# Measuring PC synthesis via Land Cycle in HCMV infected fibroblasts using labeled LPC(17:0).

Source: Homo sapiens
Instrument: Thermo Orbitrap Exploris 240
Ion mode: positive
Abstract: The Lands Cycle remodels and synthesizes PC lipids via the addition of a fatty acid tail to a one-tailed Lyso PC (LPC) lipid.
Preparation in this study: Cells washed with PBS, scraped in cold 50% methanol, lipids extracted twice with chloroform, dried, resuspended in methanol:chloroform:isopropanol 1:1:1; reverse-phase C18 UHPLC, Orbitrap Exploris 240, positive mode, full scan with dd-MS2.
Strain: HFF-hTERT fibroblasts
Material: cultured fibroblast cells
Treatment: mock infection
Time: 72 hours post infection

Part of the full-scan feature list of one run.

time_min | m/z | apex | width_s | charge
5.67 | 446.3450 | 2.4e5 | 4 | -
5.67 | 343.3207 | 2.1e5 | 6 | 1
5.67 | 809.6096 | 2.1e5 | 4 | -
5.67 | 511.2556 | 1.9e5 | 4 | -
5.67 | 783.6132 | 1.7e5 | 4 | -
5.67 | 791.5995 | 1.6e5 | 4 | -
5.67 | 368.4251 | 1.4e5 | 6 | -
5.67 | 813.5817 | 1.1e5 | 4 | -
5.67 | 767.6366 | 1.1e5 | 4 | -
5.67 | 327.3257 | 1.0e5 | 4 | -
5.67 | 473.2828 | 9.9e4 | 6 | -
5.67 | 445.3488 | 9.9e4 | 6 | -
5.67 | 420.3479 | 9.5e4 | 6 | -
5.67 | 516.2936 | 9.4e4 | 5 | -
5.67 | 807.5925 | 8.4e4 | 3 | -
5.67 | 472.4169 | 8.4e4 | 5 | -
5.67 | 471.2138 | 8.4e4 | 13 | -
5.67 | 467.3511 | 7.4e4 | 4 | -
5.67 | 498.3999 | 7.2e4 | 17 | -
5.67 | 449.2728 | 6.9e4 | 5 | -
5.67 | 223.0637 | 6.9e4 | 16 | -
5.67 | 906.2598 | 6.2e4 | 6 | -
5.67 | 503.1066 | 4.8e4 | 5 | -
5.68 | 444.3851 | 4.6e5 | 5 | 1
5.68 | 741.6399 | 4.6e5 | 4 | -
5.68 | 786.5361 | 4.3e5 | 3 | 1
5.68 | 406.2976 | 4.2e5 | 6 | -
5.68 | 611.3425 | 3.9e5 | 4 | 1
5.68 | 798.7209 | 3.4e5 | 3 | 1
5.68 | 750.5283 | 3.3e5 | 4 | 1
5.68 | 469.3110 | 3.2e5 | 5 | -
5.68 | 746.5952 | 2.8e5 | 4 | -
5.68 | 421.3093 | 2.4e5 | 5 | 1
5.68 | 702.4425 | 2.3e5 | 4 | 1
5.68 | 449.3405 | 2.2e5 | 6 | 1
5.68 | 734.5328 | 2.1e5 | 4 | 1
5.68 | 769.6460 | 2.1e5 | 4 | -
5.68 | 714.6237 | 1.8e5 | 4 | 1
5.68 | 764.6056 | 1.8e5 | 5 | -
5.68 | 533.2368 | 1.7e5 | 5 | -
5.68 | 424.3082 | 1.7e5 | 5 | -
5.68 | 415.3576 | 1.6e5 | 5 | -
5.68 | 446.4203 | 1.6e5 | 4 | 1
5.68 | 443.3890 | 1.6e5 | 4 | -
5.68 | 485.4360 | 1.6e5 | 6 | -
5.68 | 772.5194 | 1.4e5 | 3 | -
5.68 | 768.6340 | 1.4e5 | 4 | -
5.68 | 852.7286 | 1.4e5 | 4 | 1
5.68 | 299.2943 | 1.3e5 | 4 | -
5.68 | 384.3158 | 1.3e5 | 5 | -
5.68 | 811.7171 | 1.3e5 | 3 | -
5.68 | 466.2748 | 1.2e5 | 4 | -
5.68 | 768.5775 | 1.2e5 | 3 | -
5.68 | 528.4793 | 1.1e5 | 6 | -
5.68 | 274.2740 | 1.1e5 | 5 | -
5.68 | 707.3977 | 1.0e5 | 4 | -
5.68 | 746.5333 | 1.0e5 | 8 | -
5.68 | 472.2856 | 1.0e5 | 5 | -
5.68 | 504.4428 | 9.9e4 | 6 | -
5.68 | 616.3973 | 9.9e4 | 4 | -
5.68 | 517.2726 | 9.6e4 | 6 | -
5.68 | 688.1996 | 9.3e4 | 6 | -
5.68 | 495.3076 | 9.2e4 | 5 | -
5.68 | 835.2393 | 8.5e4 | 10 | -
5.68 | 419.2620 | 7.3e4 | 11 | -
5.68 | 988.5835 | 7.2e4 | 11 | -
5.68 | 517.2891 | 7.2e4 | 6 | -
5.68 | 448.2690 | 6.9e4 | 8 | -
5.68 | 630.4785 | 6.9e4 | 15 | -
5.68 | 296.2948 | 6.7e4 | 5 | -
5.68 | 383.3312 | 6.5e4 | 12 | -
5.68 | 1108.9302 | 5.9e4 | 4 | -
5.68 | 634.4446 | 5.3e4 | 5 | -
5.68 | 359.0283 | 4.4e4 | 9 | -
5.69 | 310.3105 | 3.1e5 | 5 | 1
5.69 | 500.4480 | 1.6e5 | 4 | -
5.69 | 439.2562 | 1.1e5 | 6 | -
5.69 | 688.4987 | 8.9e4 | 4 | -
5.69 | 429.3186 | 8.5e4 | 5 | -
5.69 | 579.2426 | 8.4e4 | 4 | -
5.69 | 565.2505 | 7.2e4 | 6 | -
5.69 | 776.5435 | 6.0e4 | 11 | -
5.69 | 313.2738 | 5.6e4 | 3 | -
5.70 | 312.3260 | 4.0e5 | 6 | 1
5.70 | 483.3467 | 9.2e4 | 31 | -
5.70 | 448.3441 | 7.8e4 | 6 | -
5.70 | 445.1199 | 7.1e4 | 10 | -
5.70 | 744.4891 | 4.5e4 | 3 | -
5.72 | 702.2136 | 1.5e5 | 8 | 1
5.72 | 298.3104 | 1.2e5 | 10 | -
5.73 | 825.6778 | 7.8e4 | 6 | 1
5.73 | 711.6111 | 4.8e4 | 3 | -
5.74 | 677.5829 | 1.0e5 | 7 | 1
5.74 | 385.2949 | 4.9e4 | 5 | -
5.74 | 311.2946 | 4.4e4 | 18 | -
5.75 | 402.3216 | 4.6e5 | 4 | 1
5.75 | 407.2773 | 8.1e4 | 4 | -
5.75 | 486.4153 | 7.5e4 | 4 | -
5.75 | 495.3832 | 4.0e4 | 3 | -
5.75 | 401.2808 | 3.9e4 | 4 | -
5.76 | 394.3467 | 1.2e5 | 8 | 1
5.76 | 374.3438 | 5.5e4 | 4 | -
5.76 | 719.6297 | 5.4e4 | 7 | -
5.77 | 743.5577 | 1.2e5 | 7 | 1
5.77 | 379.2992 | 3.9e4 | 4 | -
5.78 | 706.5020 | 1.5e5 | 8 | 1
5.78 | 883.7193 | 8.2e4 | 4 | 1
5.78 | 732.5178 | 6.4e4 | 11 | 1
5.78 | 441.3550 | 5.9e4 | 6 | -
5.78 | 738.5279 | 4.7e4 | 8 | 1
5.78 | 622.4445 | 4.3e4 | 7 | 1
5.78 | 743.5818 | 4.1e4 | 4 | -
5.78 | 372.1009 | 4.0e4 | 11 | -
5.79 | 711.5332 | 3.4e5 | 6 | 1
5.79 | 423.3233 | 2.9e5 | 5 | 1
5.79 | 502.4618 | 6.5e4 | 6 | -
5.79 | 400.4151 | 4.9e4 | 4 | -
5.79 | 683.5020 | 4.1e4 | 6 | 1
5.80 | 397.2918 | 4.4e4 | 23 | -
5.80 | 494.3608 | 4.3e4 | 4 | -
5.81 | 288.9219 | 1.1e5 | 54 | -
5.82 | 342.3367 | 5.0e4 | 4 | -
5.82 | 765.5450 | 4.1e4 | 8 | -
5.83 | 748.5489 | 4.5e5 | 8 | 1
5.83 | 325.3102 | 9.2e4 | 4 | -
5.83 | 480.4411 | 8.5e4 | 5 | 1
5.83 | 336.3262 | 6.5e4 | 11 | -
5.83 | 474.3790 | 5.2e4 | 21 | -
5.83 | 596.5253 | 4.2e4 | 8 | -
5.84 | 240.2686 | 7.1e4 | 11 | -
5.84 | 674.5050 | 4.2e4 | 9 | 1
5.85 | 379.3182 | 6.6e4 | 5 | -
5.87 | 383.3157 | 5.6e4 | 5 | -
5.87 | 395.3133 | 4.3e4 | 6 | -
5.89 | 648.4601 | 4.8e4 | 9 | 1
5.90 | 746.5333 | 1.5e5 | 13 | 1
5.90 | 736.5490 | 1.3e5 | 6 | 1
5.90 | 495.3833 | 1.0e5 | 4 | 1
5.90 | 778.5590 | 6.3e4 | 8 | 1
5.90 | 467.3516 | 4.5e4 | 3 | -
5.91 | 503.1075 | 4.2e4 | 12 | -
5.92 | 298.3104 | 1.7e5 | 4 | 1
5.92 | 1169.7144 | 1.3e5 | 4 | 1
5.92 | 261.1485 | 1.1e5 | 9 | 1
5.92 | 266.2842 | 4.5e4 | 11 | -
5.93 | 803.5431 | 3.9e5 | 5 | 1
5.93 | 464.3734 | 3.3e5 | 11 | 1
5.93 | 435.3218 | 2.3e5 | 8 | 1
5.93 | 429.2403 | 1.7e5 | 8 | 1
5.93 | 798.5879 | 1.2e5 | 5 | 1
5.93 | 490.3892 | 1.0e5 | 8 | -
5.93 | 750.6006 | 4.1e4 | 14 | -
5.94 | 1191.6971 | 5.7e4 | 4 | -
5.94 | 722.5322 | 4.8e4 | 10 | -
5.94 | 758.5697 | 4.3e4 | 23 | -
5.95 | 259.1903 | 2.0e5 | 4 | -
5.95 | 462.2011 | 1.7e5 | 4 | 1
5.95 | 458.4205 | 1.3e5 | 4 | -
5.95 | 430.3892 | 1.0e5 | 4 | 1
5.95 | 1378.7810 | 8.9e4 | 3 | 1
5.95 | 465.3553 | 5.1e4 | 9 | -
5.95 | 388.3424 | 5.0e4 | 6 | -
5.95 | 241.1797 | 4.1e4 | 4 | -
5.95 | 805.5790 | 4.1e4 | 11 | -
5.95 | 752.5429 | 3.9e4 | 8 | -
5.96 | 720.5176 | 1.4e5 | 6 | 1
5.96 | 401.3417 | 1.3e5 | 4 | 1
5.96 | 1356.8003 | 1.0e5 | 3 | 1
5.96 | 393.2989 | 9.6e4 | 3 | -
5.96 | 814.6048 | 7.9e4 | 5 | 1
5.96 | 819.5595 | 6.0e4 | 4 | -
5.96 | 700.8856 | 5.3e4 | 4 | 2
5.97 | 367.3183 | 3.7e5 | 4 | 1
5.97 | 508.1884 | 3.0e5 | 4 | 1
5.97 | 776.2325 | 1.8e5 | 5 | 1
5.97 | 345.3364 | 1.5e5 | 4 | 1
5.97 | 414.4307 | 1.5e5 | 5 | 1
5.97 | 734.5332 | 1.3e5 | 7 | -
5.97 | 237.0793 | 1.0e5 | 4 | -
5.97 | 758.5335 | 7.6e4 | 4 | 1
5.97 | 383.3311 | 5.2e4 | 5 | -
5.97 | 756.5165 | 5.1e4 | 7 | -
5.97 | 459.1362 | 4.9e4 | 4 | -
5.97 | 641.4915 | 4.0e4 | 6 | -
5.98 | 571.3969 | 1.5e5 | 5 | 1
5.98 | 555.4406 | 8.0e4 | 4 | 1
5.98 | 369.3517 | 6.3e4 | 4 | -
5.99 | 566.4415 | 5.3e4 | 4 | -
5.99 | 760.6094 | 5.1e4 | 6 | -
6.00 | 1197.6830 | 1.6e5 | 4 | 1
6.00 | 781.6113 | 1.6e5 | 11 | -
6.00 | 599.3452 | 6.6e4 | 4 | 2
6.00 | 784.5477 | 5.5e4 | 7 | -
6.00 | 1191.6660 | 5.1e4 | 4 | -
6.00 | 360.2896 | 4.6e4 | 6 | -
6.00 | 674.4765 | 4.1e4 | 9 | -
6.00 | 607.3282 | 4.0e4 | 4 | -
6.01 | 642.2104 | 4.1e4 | 6 | -
6.02 | 540.4258 | 3.9e5 | 4 | 1
6.02 | 466.5344 | 9.6e4 | 5 | 1
6.02 | 647.5124 | 5.0e4 | 6 | 1
6.03 | 490.3162 | 9.5e4 | 16 | -
6.03 | 782.6145 | 6.7e4 | 13 | -
6.03 | 755.4835 | 4.2e4 | 6 | 1
6.04 | 750.5637 | 1.0e5 | 9 | 1
6.04 | 606.4494 | 8.3e4 | 8 | -
6.04 | 996.6474 | 8.2e4 | 4 | 1
6.04 | 319.2632 | 6.6e4 | 5 | -
6.04 | 853.7093 | 4.8e4 | 6 | 1
6.05 | 369.3363 | 1.7e5 | 4 | 1
6.05 | 962.6770 | 1.4e5 | 6 | 1
6.05 | 387.3471 | 1.3e5 | 4 | 1
6.05 | 760.5488 | 1.2e5 | 18 | 1
6.05 | 1018.6293 | 4.8e4 | 4 | -
6.05 | 404.3736 | 4.5e4 | 4 | -
6.05 | 429.3726 | 4.4e4 | 6 | -
6.06 | 409.3289 | 3.4e5 | 4 | 1
6.06 | 967.6331 | 1.2e5 | 5 | 1
6.06 | 391.2135 | 1.1e5 | 4 | 1
6.06 | 323.2257 | 7.6e4 | 6 | -
6.06 | 792.5739 | 4.7e4 | 13 | -
6.08 | 459.2007 | 1.1e5 | 5 | -
6.08 | 383.2834 | 8.8e4 | 6 | -
6.08 | 329.2428 | 6.8e4 | 4 | -
6.08 | 797.6065 | 5.9e4 | 5 | -
6.08 | 527.1880 | 5.0e4 | 9 | -
6.09 | 321.3152 | 2.5e5 | 7 | 1
6.09 | 650.4757 | 1.1e5 | 8 | -
6.09 | 254.2843 | 6.6e4 | 11 | -
6.09 | 385.3468 | 4.5e4 | 5 | -
6.09 | 746.5684 | 4.1e4 | 25 | -
6.09 | 607.4528 | 3.9e4 | 7 | -
6.10 | 439.4622 | 4.6e5 | 8 | 1
6.10 | 423.2138 | 1.7e5 | 93 | -
6.10 | 1156.7387 | 1.2e5 | 4 | 1
6.10 | 303.3046 | 1.2e5 | 6 | 1
6.10 | 772.5489 | 8.9e4 | 18 | 1
6.10 | 675.6761 | 8.8e4 | 5 | 1
6.10 | 425.4465 | 7.8e4 | 6 | 1
6.10 | 1178.7196 | 7.6e4 | 6 | 1
6.10 | 765.5807 | 7.5e4 | 19 | 1
6.10 | 397.4153 | 5.8e4 | 8 | -
6.10 | 824.5456 | 5.3e4 | 8 | 1
6.10 | 911.7506 | 5.0e4 | 6 | -
6.10 | 1199.6964 | 4.9e4 | 9 | -
6.10 | 496.4359 | 4.6e4 | 3 | -
6.11 | 523.2995 | 5.0e4 | 4 | -
6.11 | 425.3394 | 4.0e4 | 6 | -
6.12 | 777.5833 | 2.1e5 | 14 | 1
6.12 | 673.5280 | 9.2e4 | 7 | 1
6.12 | 405.2999 | 8.6e4 | 16 | -
6.12 | 651.4790 | 5.5e4 | 8 | -
6.12 | 526.4830 | 4.9e4 | 8 | -
6.12 | 817.6116 | 4.1e4 | 14 | -
6.13 | 817.5479 | 1.2e5 | 3 | 1
6.13 | 585.4838 | 1.2e5 | 4 | 1
6.13 | 786.5643 | 8.6e4 | 16 | -
6.13 | 640.5510 | 8.4e4 | 5 | -
6.13 | 631.4157 | 7.7e4 | 7 | -
6.13 | 752.5888 | 4.6e4 | 3 | -
6.13 | 770.5311 | 4.5e4 | 7 | -
6.13 | 822.5017 | 4.1e4 | 3 | -
6.14 | 541.4465 | 1.6e5 | 5 | 1
6.14 | 901.6413 | 6.6e4 | 3 | 1
6.14 | 425.3773 | 5.2e4 | 4 | -
6.14 | 627.2346 | 4.0e4 | 20 | -
6.15 | 1167.7357 | 3.6e5 | 4 | 1
6.15 | 790.5957 | 3.3e5 | 6 | 1
6.15 | 776.5800 | 3.3e5 | 15 | -
6.15 | 366.3731 | 2.8e5 | 17 | -
6.15 | 425.3626 | 2.5e5 | 7 | 1
6.15 | 601.5233 | 2.4e5 | 6 | 1
6.15 | 795.6269 | 2.2e5 | 6 | 1
6.15 | 1189.7175 | 2.0e5 | 4 | 1
6.15 | 615.5388 | 1.9e5 | 8 | 1
6.15 | 579.4022 | 1.9e5 | 6 | 1
6.15 | 774.5645 | 1.9e5 | 20 | 1
6.15 | 506.4203 | 1.5e5 | 21 | 1
6.15 | 719.5705 | 8.2e4 | 5 | -
6.15 | 776.5440 | 7.3e4 | 6 | 1
6.15 | 552.4987 | 6.1e4 | 15 | -
6.15 | 781.4997 | 5.8e4 | 6 | -
6.15 | 953.7051 | 5.7e4 | 5 | 1
6.15 | 769.6119 | 5.3e4 | 6 | 1
6.15 | 689.4953 | 5.3e4 | 15 | -
6.15 | 1211.7003 | 5.3e4 | 3 | -
6.15 | 627.6036 | 5.2e4 | 9 | -
6.15 | 649.5278 | 5.1e4 | 6 | -
6.15 | 421.3219 | 4.8e4 | 19 | -
6.15 | 798.5633 | 4.7e4 | 11 | 1
6.15 | 516.3319 | 4.6e4 | 9 | -
6.15 | 632.4650 | 4.5e4 | 7 | -
6.15 | 829.4999 | 3.9e4 | 6 | -
6.16 | 769.4992 | 2.3e5 | 6 | 1
6.16 | 489.3130 | 2.3e5 | 16 | -
6.16 | 764.5439 | 1.7e5 | 6 | 1
6.16 | 508.4724 | 1.3e5 | 7 | 1
6.16 | 779.5958 | 1.1e5 | 19 | 1
6.16 | 747.5154 | 9.3e4 | 6 | -
6.16 | 590.4332 | 8.6e4 | 8 | -
6.16 | 661.5283 | 6.9e4 | 5 | -
6.16 | 372.1008 | 6.6e4 | 8 | -
6.16 | 788.5443 | 6.3e4 | 6 | 1
6.16 | 998.6636 | 6.0e4 | 4 | -
6.16 | 787.5681 | 5.7e4 | 6 | -
6.16 | 1020.6448 | 5.4e4 | 3 | -
6.16 | 1022.6617 | 4.8e4 | 4 | -
6.16 | 812.5433 | 4.7e4 | 17 | 1
6.16 | 818.5895 | 4.2e4 | 13 | -
6.16 | 700.4918 | 4.0e4 | 9 | -
6.17 | 325.2738 | 9.8e4 | 8 | -
6.17 | 557.4566 | 9.8e4 | 3 | -
6.17 | 791.4811 | 8.8e4 | 6 | -
6.17 | 548.4654 | 7.0e4 | 9 | -
6.17 | 838.5445 | 6.9e4 | 4 | -
6.17 | 676.5875 | 4.4e4 | 4 | -
6.18 | 843.4995 | 8.4e4 | 4 | 1
6.18 | 597.4493 | 5.8e4 | 4 | -
6.18 | 381.3340 | 4.8e4 | 4 | -
6.19 | 371.1013 | 2.7e5 | 7 | -
6.19 | 355.0699 | 1.7e5 | 9 | 1
6.19 | 373.0983 | 7.0e4 | 4 | -
6.19 | 285.0096 | 5.1e4 | 8 | -
6.19 | 748.5205 | 5.0e4 | 6 | -
6.20 | 676.4914 | 4.1e5 | 9 | 1
6.21 | 934.6403 | 1.1e5 | 4 | 1
6.21 | 708.5627 | 6.9e4 | 3 | 1
6.21 | 268.9784 | 5.2e4 | 8 | -
6.21 | 1245.7882 | 4.6e4 | 3 | -
6.22 | 1227.7573 | 1.8e5 | 4 | 1
6.22 | 1249.7391 | 1.6e5 | 4 | 1
6.22 | 681.5229 | 1.1e5 | 9 | 1
6.22 | 592.4915 | 4.6e4 | 11 | -
6.24 | 441.2976 | 3.6e5 | 23 | -
6.24 | 1169.7514 | 1.9e5 | 4 | 1
6.24 | 1191.7331 | 1.4e5 | 4 | 1
6.24 | 850.2516 | 1.2e5 | 5 | -
6.24 | 679.5987 | 8.4e4 | 8 | -
6.24 | 711.5711 | 4.9e4 | 3 | 1
6.24 | 757.4992 | 4.5e4 | 7 | -
6.25 | 851.2519 | 1.1e5 | 4 | 1
6.26 | 226.2530 | 7.7e4 | 4 | -
6.26 | 783.6270 | 6.3e4 | 7 | -
6.27 | 341.2687 | 1.7e5 | 15 | -
6.27 | 1040.6726 | 9.7e4 | 4 | 1
6.27 | 688.4914 | 8.1e4 | 14 | -
6.27 | 831.4994 | 6.6e4 | 7 | 1
6.27 | 801.5830 | 6.0e4 | 14 | -
6.27 | 773.5305 | 4.8e4 | 9 | -
6.29 | 790.5595 | 1.4e5 | 9 | 1
6.29 | 664.4917 | 9.6e4 | 8 | 1
6.29 | 817.4972 | 6.6e4 | 8 | -
6.29 | 549.4878 | 6.4e4 | 5 | 1
6.29 | 1062.6547 | 6.2e4 | 4 | 1
6.29 | 721.5862 | 5.9e4 | 6 | 1
6.29 | 826.5438 | 5.7e4 | 4 | 1
6.29 | 717.5543 | 4.4e4 | 8 | -
6.30 | 420.3191 | 2.8e5 | 21 | -
6.30 | 838.5601 | 1.7e5 | 9 | 1
6.30 | 1181.7513 | 1.2e5 | 4 | 1
6.30 | 795.5148 | 1.1e5 | 8 | 1
6.30 | 442.3016 | 9.9e4 | 21 | -
6.30 | 1203.7332 | 6.9e4 | 4 | 1
6.30 | 802.5600 | 6.1e4 | 9 | 1
6.30 | 865.4970 | 5.9e4 | 8 | 1
6.31 | 507.3656 | 2.4e5 | 13 | -
6.31 | 843.5159 | 1.5e5 | 9 | 1
6.31 | 804.6112 | 1.1e5 | 9 | 1
6.31 | 814.5589 | 6.4e4 | 7 | 1
6.32 | 778.5597 | 2.4e5 | 6 | 1
6.32 | 805.4968 | 1.2e5 | 8 | 1
6.32 | 664.5341 | 6.5e4 | 3 | -
6.32 | 743.5223 | 5.7e4 | 8 | -
6.32 | 803.5228 | 4.7e4 | 4 | -
6.32 | 807.5141 | 4.7e4 | 9 | 1
6.32 | 566.4178 | 4.3e4 | 4 | -
6.33 | 783.5149 | 3.4e5 | 7 | 1
6.33 | 761.5319 | 1.7e5 | 6 | 1
6.33 | 544.4571 | 6.3e4 | 14 | 1
6.33 | 809.6426 | 5.1e4 | 9 | 1
6.33 | 440.3583 | 4.2e4 | 37 | -
6.33 | 717.2306 | 3.9e4 | 4 | -
6.34 | 857.5154 | 4.4e5 | 5 | 1
6.34 | 721.6455 | 2.7e5 | 10 | 1
6.34 | 835.5334 | 2.1e5 | 7 | 1
6.34 | 876.5594 | 1.9e5 | 7 | 1
6.34 | 862.5463 | 7.7e4 | 5 | 1
6.34 | 857.5907 | 5.7e4 | 6 | 1
6.34 | 873.4829 | 5.6e4 | 6 | 1
6.34 | 663.5438 | 5.3e4 | 6 | -
6.34 | 716.2292 | 5.0e4 | 6 | -
6.34 | 724.4893 | 4.6e4 | 8 | -
6.34 | 947.4856 | 3.9e4 | 5 | -
6.35 | 852.5600 | 4.6e5 | 6 | 1
6.35 | 575.5034 | 3.0e5 | 6 | 1
6.35 | 879.4968 | 1.4e5 | 5 | 1
6.35 | 599.5035 | 1.0e5 | 6 | -
6.35 | 903.4972 | 5.1e4 | 7 | 1
6.35 | 1251.7540 | 4.8e4 | 3 | -
6.36 | 788.5799 | 1.1e5 | 18 | 1
